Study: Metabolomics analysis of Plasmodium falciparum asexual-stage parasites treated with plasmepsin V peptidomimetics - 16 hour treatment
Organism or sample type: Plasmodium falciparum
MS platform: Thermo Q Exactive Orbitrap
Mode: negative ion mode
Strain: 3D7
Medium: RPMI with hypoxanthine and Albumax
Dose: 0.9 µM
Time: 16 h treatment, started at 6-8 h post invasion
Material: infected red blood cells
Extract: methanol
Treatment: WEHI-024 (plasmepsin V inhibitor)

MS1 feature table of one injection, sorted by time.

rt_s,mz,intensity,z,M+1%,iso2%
937,643.643,5.5e4,-,-,-
937,793.577,4.3e4,-,-,-
938,140.012,2.2e5,-,-,-
938,812.557,1.2e5,-,-,-
938,600.729,9.6e4,-,-,-
938,678.640,5.9e4,-,-,-
938,724.622,5.5e4,-,-,-
938,800.643,5.1e4,-,-,-
938,417.815,4.8e4,-,-,-
938,233.934,4.5e4,-,-,-
938,341.904,4.2e4,-,-,-
939,476.727,2.3e5,-,-,-
939,160.002,2.1e5,-,-,-
939,131.083,1.3e5,-,-,-
939,652.596,1.2e5,-,-,-
939,486.752,1.2e5,-,-,-
939,437.777,1.0e5,-,-,-
939,890.467,7.9e4,-,-,-
939,540.727,6.1e4,-,-,-
939,855.585,5.1e4,-,-,-
939,222.885,4.9e4,-,-,-
939,658.664,4.4e4,-,-,-
939,596.665,4.2e4,-,-,-
939,293.831,4.1e4,-,-,-
939,441.859,4.1e4,-,-,-
940,556.372,2.0e5,1,41,-
940,247.034,1.4e5,-,-,-
940,379.859,9.2e4,-,-,-
940,279.904,8.9e4,-,-,-
940,197.958,8.9e4,-,-,-
940,330.203,8.5e4,-,-,-
940,141.991,8.5e4,-,-,-
940,455.751,7.9e4,-,-,-
940,479.816,7.1e4,-,-,-
940,640.684,7.0e4,-,-,-
940,362.861,6.5e4,-,-,-
940,607.684,6.3e4,-,-,-
940,938.555,5.8e4,-,-,-
940,570.650,5.0e4,-,-,-
940,579.773,4.5e4,-,-,-
